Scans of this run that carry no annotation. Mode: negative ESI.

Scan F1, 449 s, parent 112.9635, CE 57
major (above 25% of base peak) at m/z 84.9904	84.1907	59.2477.

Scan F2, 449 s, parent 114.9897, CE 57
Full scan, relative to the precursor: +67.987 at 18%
major (above 25% of base peak) at m/z 89.2335	101.0083	92.3452	85.4962.

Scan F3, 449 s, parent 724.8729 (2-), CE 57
minor (below 5%) at m/z 520.9091	588.8950.
moderate (5-25%) at m/z 384.9353	180.9729	452.9226.
major (above 25% of base peak) at m/z 112.9856	316.9478	248.9605.

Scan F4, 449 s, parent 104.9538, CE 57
major (above 25% of base peak) at m/z 98.6426	76.9592.

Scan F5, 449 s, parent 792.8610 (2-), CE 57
minor (below 5%) at m/z 588.8964	656.8875.
moderate (5-25%) at m/z 452.9225	180.9729	520.9102.
major (above 25% of base peak) at m/z 112.9856	316.9479	384.9354	248.9605.

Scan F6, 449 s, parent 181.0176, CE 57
minor (below 5%) at m/z 84.9910.
major (above 25% of base peak) at m/z 112.9856.

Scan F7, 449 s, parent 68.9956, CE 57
major (above 25% of base peak) at m/z 68.9957	58.0503	61.7633.

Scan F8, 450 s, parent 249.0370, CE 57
minor (below 5%) at m/z 180.9728.
major (above 25% of base peak) at m/z 112.9856.

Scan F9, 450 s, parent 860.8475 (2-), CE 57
minor (below 5%) at m/z 248.9881	302.6834	250.5747.
moderate (5-25%) at m/z 588.8995	656.8836	724.8791	792.8607	860.8547.
major (above 25% of base peak) at m/z 316.9479	384.9354	248.9606	452.9229	520.9094	180.9730.

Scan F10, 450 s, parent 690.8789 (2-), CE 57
minor (below 5%) at m/z 219.0080	113.0093.
moderate (5-25%) at m/z 384.9349	452.9241	180.9729	520.9099	588.8986.
major (above 25% of base peak) at m/z 112.9856	248.9605	316.9481.

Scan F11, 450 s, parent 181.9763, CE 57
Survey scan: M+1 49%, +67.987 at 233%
moderate (5-25%) at m/z 117.0049	97.9313.
major (above 25% of base peak) at m/z 113.9888	112.9855.

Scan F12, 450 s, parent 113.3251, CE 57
major (above 25% of base peak) at m/z 84.9907	85.6500	71.0994.

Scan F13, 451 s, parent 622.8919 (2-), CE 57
minor (below 5%) at m/z 139.3719.
moderate (5-25%) at m/z 384.9362	180.9732	452.9253	158.3616	714.7792	839.3654	311.8660	520.9092	416.1436	302.6927	196.6156	423.9759	351.5842	113.0153.
major (above 25% of base peak) at m/z 112.9855	248.9612	316.9468.

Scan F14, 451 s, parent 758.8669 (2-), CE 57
minor (below 5%) at m/z 724.8687.
moderate (5-25%) at m/z 316.9481	452.9227	520.9097	384.9354	180.9732	588.8998	656.8860.
major (above 25% of base peak) at m/z 112.9856	248.9608.

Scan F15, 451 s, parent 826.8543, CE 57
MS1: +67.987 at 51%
minor (below 5%) at m/z 695.3046	656.8849	412.6925	227.2203	71.0871.
moderate (5-25%) at m/z 384.9343	180.9729	520.9094	452.9218	588.9004.
major (above 25% of base peak) at m/z 112.9856	248.9607	316.9478.

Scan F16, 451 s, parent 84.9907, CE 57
major (above 25% of base peak) at m/z 75.8097.

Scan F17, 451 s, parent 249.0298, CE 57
minor (below 5%) at m/z 180.9728.
major (above 25% of base peak) at m/z 112.9856.

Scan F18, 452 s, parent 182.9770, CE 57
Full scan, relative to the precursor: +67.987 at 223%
major (above 25% of base peak) at m/z 114.9898	112.9858	139.0924	104.9222.

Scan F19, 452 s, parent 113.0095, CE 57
major (above 25% of base peak) at m/z 84.9905	51.9385	79.9830.

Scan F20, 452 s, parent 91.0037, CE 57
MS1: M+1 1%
major (above 25% of base peak) at m/z 88.1023	66.0115	68.9262	57.9966	86.8741	56.9648	56.0255.

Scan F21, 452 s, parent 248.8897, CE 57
minor (below 5%) at m/z 180.9728.
major (above 25% of base peak) at m/z 112.9856.

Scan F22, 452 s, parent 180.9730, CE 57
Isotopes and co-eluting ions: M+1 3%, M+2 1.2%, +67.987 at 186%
major (above 25% of base peak) at m/z 112.9856.

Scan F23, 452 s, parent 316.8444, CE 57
minor (below 5%) at m/z 248.9601.
moderate (5-25%) at m/z 180.9731.
major (above 25% of base peak) at m/z 112.9856.

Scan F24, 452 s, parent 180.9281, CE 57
major (above 25% of base peak) at m/z 112.9856.

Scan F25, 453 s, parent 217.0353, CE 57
major (above 25% of base peak) at m/z 183.6976	62.2662	51.3393	73.1270.

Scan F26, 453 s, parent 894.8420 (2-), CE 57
moderate (5-25%) at m/z 860.8442	928.8357	169.6451	584.8746	1008.6679	1218.3846	857.8955	160.5792	172.8039.
major (above 25% of base peak) at m/z 248.9609	316.9477	180.9732	588.8987	384.9355	724.8734	656.8881	520.9108	452.9240	792.8601.

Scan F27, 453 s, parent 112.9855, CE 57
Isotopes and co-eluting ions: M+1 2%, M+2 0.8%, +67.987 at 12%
major (above 25% of base peak) at m/z 87.2458	103.5413	81.1431	62.0314.

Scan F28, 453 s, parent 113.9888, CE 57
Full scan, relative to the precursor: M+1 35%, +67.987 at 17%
major (above 25% of base peak) at m/z 85.9941	101.5549	88.2274	83.0456	54.3373.

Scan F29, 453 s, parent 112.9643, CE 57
minor (below 5%) at m/z 108.0472.
moderate (5-25%) at m/z 68.9958.
major (above 25% of base peak) at m/z 84.9907.

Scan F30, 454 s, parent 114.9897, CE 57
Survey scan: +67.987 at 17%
major (above 25% of base peak) at m/z 92.2695	60.7292	108.7498	80.4147.

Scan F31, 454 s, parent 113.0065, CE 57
major (above 25% of base peak) at m/z 84.9907.

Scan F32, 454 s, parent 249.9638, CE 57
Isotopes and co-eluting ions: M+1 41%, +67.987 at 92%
minor (below 5%) at m/z 203.8872	155.0706.
major (above 25% of base peak) at m/z 113.9890	112.9856.

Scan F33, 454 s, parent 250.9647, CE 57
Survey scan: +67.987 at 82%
moderate (5-25%) at m/z 217.2667	190.8766	133.0201	141.9060.
major (above 25% of base peak) at m/z 112.9857	114.9898.

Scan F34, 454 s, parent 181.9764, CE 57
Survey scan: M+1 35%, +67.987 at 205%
moderate (5-25%) at m/z 161.9246	152.1414.
major (above 25% of base peak) at m/z 113.9890	112.9854.

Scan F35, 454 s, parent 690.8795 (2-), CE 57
minor (below 5%) at m/z 588.8985	1366.2372	656.8875	1201.0654	157.2009.
moderate (5-25%) at m/z 384.9370	180.9734	452.9229	302.6961	520.9098.
major (above 25% of base peak) at m/z 112.9856	248.9606	316.9483.

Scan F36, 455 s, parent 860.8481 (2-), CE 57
minor (below 5%) at m/z 384.9918	219.0056	1114.5464	452.9968	411.1693	531.5609	357.3368	701.7261	136.1399	125.7601	128.6687.
moderate (5-25%) at m/z 588.8964	656.8840	792.8652	724.8746.
major (above 25% of base peak) at m/z 316.9478	384.9355	452.9230	248.9605	520.9100	180.9730.

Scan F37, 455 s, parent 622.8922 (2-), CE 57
moderate (5-25%) at m/z 180.9732	384.9344	219.1912	452.9217	237.3486	271.9172	104.9263.
major (above 25% of base peak) at m/z 112.9856	248.9605	316.9486.

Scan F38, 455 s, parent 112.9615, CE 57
major (above 25% of base peak) at m/z 84.9908	60.8287	50.2292	69.4058.

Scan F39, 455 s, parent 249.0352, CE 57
minor (below 5%) at m/z 180.9731.
major (above 25% of base peak) at m/z 112.9856.

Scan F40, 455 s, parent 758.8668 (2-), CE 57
minor (below 5%) at m/z 656.8868	724.8729	530.6548	580.4064	145.3735	1025.5984	225.0443	222.4776	339.8861	133.4980	221.8844.
moderate (5-25%) at m/z 180.9727	452.9246	384.9347	520.9109	588.8999.
major (above 25% of base peak) at m/z 112.9856	248.9607	316.9476.

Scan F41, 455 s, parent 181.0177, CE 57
minor (below 5%) at m/z 84.9907.
major (above 25% of base peak) at m/z 112.9856.

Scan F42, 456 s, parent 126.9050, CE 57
minor (below 5%) at m/z 93.5906	81.8422	60.2716	67.8233	104.9254	67.7192.
major (above 25% of base peak) at m/z 126.9049.

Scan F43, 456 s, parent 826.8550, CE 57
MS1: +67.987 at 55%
minor (below 5%) at m/z 416.8719	204.0130	474.8408	149.9963.
moderate (5-25%) at m/z 180.9729	316.9478	384.9384	520.9092	452.9203	646.9641.
major (above 25% of base peak) at m/z 112.9856	248.9610.

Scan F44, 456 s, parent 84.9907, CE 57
major (above 25% of base peak) at m/z 50.5040	53.4918	51.1982.

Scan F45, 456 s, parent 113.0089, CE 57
major (above 25% of base peak) at m/z 84.9910	96.1410	67.7336.

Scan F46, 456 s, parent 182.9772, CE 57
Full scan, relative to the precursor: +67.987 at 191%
moderate (5-25%) at m/z 118.4394	149.0245	179.4094	54.7031	58.3625.
major (above 25% of base peak) at m/z 114.9897	112.9854	93.5826.

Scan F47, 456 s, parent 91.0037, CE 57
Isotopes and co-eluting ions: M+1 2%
major (above 25% of base peak) at m/z 53.3134	52.2814	64.0901.

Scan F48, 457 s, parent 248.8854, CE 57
minor (below 5%) at m/z 180.9729.
major (above 25% of base peak) at m/z 112.9856.

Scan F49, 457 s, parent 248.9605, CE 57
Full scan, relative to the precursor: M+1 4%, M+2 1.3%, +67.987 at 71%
minor (below 5%) at m/z 180.9730.
major (above 25% of base peak) at m/z 112.9856.

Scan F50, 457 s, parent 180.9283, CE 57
major (above 25% of base peak) at m/z 112.9856.

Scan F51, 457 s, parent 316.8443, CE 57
moderate (5-25%) at m/z 180.9729.
major (above 25% of base peak) at m/z 112.9856.

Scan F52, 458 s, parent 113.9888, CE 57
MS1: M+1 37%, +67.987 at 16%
major (above 25% of base peak) at m/z 102.9257	56.1671	78.9455	58.0322	79.7975.

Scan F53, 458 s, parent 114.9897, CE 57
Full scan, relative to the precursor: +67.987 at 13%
major (above 25% of base peak) at m/z 61.1460	81.8333.

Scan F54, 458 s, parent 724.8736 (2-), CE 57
minor (below 5%) at m/z 520.9099	588.8946.
moderate (5-25%) at m/z 180.9730	452.9228.
major (above 25% of base peak) at m/z 112.9856	316.9479	248.9607	384.9355.

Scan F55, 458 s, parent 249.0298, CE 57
minor (below 5%) at m/z 180.9733.
major (above 25% of base peak) at m/z 112.9856.

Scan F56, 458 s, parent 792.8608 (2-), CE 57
minor (below 5%) at m/z 656.8873.
moderate (5-25%) at m/z 452.9231	180.9725	520.9102	588.8956.
major (above 25% of base peak) at m/z 112.9856	384.9355	316.9480	248.9605.

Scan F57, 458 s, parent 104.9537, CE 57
major (above 25% of base peak) at m/z 54.7686	92.2014	93.5888	96.6412	86.2318	83.3918	65.0601.

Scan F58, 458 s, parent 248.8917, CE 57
minor (below 5%) at m/z 180.9727.
major (above 25% of base peak) at m/z 112.9856.

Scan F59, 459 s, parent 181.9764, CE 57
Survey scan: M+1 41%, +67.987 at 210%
moderate (5-25%) at m/z 134.1930	86.4134	64.4133	92.9998	74.8304.
major (above 25% of base peak) at m/z 113.9890	112.9856.

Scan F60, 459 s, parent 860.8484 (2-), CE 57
minor (below 5%) at m/z 302.7106	248.9877	1368.1744	860.8477.
moderate (5-25%) at m/z 588.8986	724.8738	656.8881	316.9881	792.8658	316.9055.
major (above 25% of base peak) at m/z 316.9476	384.9352	452.9231	248.9605	520.9097	180.9727.

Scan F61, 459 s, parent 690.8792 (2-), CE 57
minor (below 5%) at m/z 588.8917	223.5162	123.9688	1133.3696	585.8935	506.0631	849.4841	243.1492	318.1303	206.8544	112.9641.
moderate (5-25%) at m/z 316.9479	180.9730	384.9358	452.9222	520.9100.
major (above 25% of base peak) at m/z 112.9856	248.9608.

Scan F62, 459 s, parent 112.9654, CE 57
major (above 25% of base peak) at m/z 84.9907	66.9016.

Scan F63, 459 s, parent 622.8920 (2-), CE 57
moderate (5-25%) at m/z 180.9722	384.9344	302.6777	579.4411	210.8324	117.4148	181.6071.
major (above 25% of base peak) at m/z 112.9857	248.9608	316.9483.

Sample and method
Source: Homo sapiens
Instrument: Thermo Q Exactive HF hybrid Orbitrap
Study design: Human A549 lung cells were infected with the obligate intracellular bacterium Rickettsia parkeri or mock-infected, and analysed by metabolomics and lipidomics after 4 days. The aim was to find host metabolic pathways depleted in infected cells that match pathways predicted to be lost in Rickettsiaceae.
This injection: treatment: mock infection (DMEM only); material: A549 cells; time: 4 days; strain: A549; genotype: Human
Study: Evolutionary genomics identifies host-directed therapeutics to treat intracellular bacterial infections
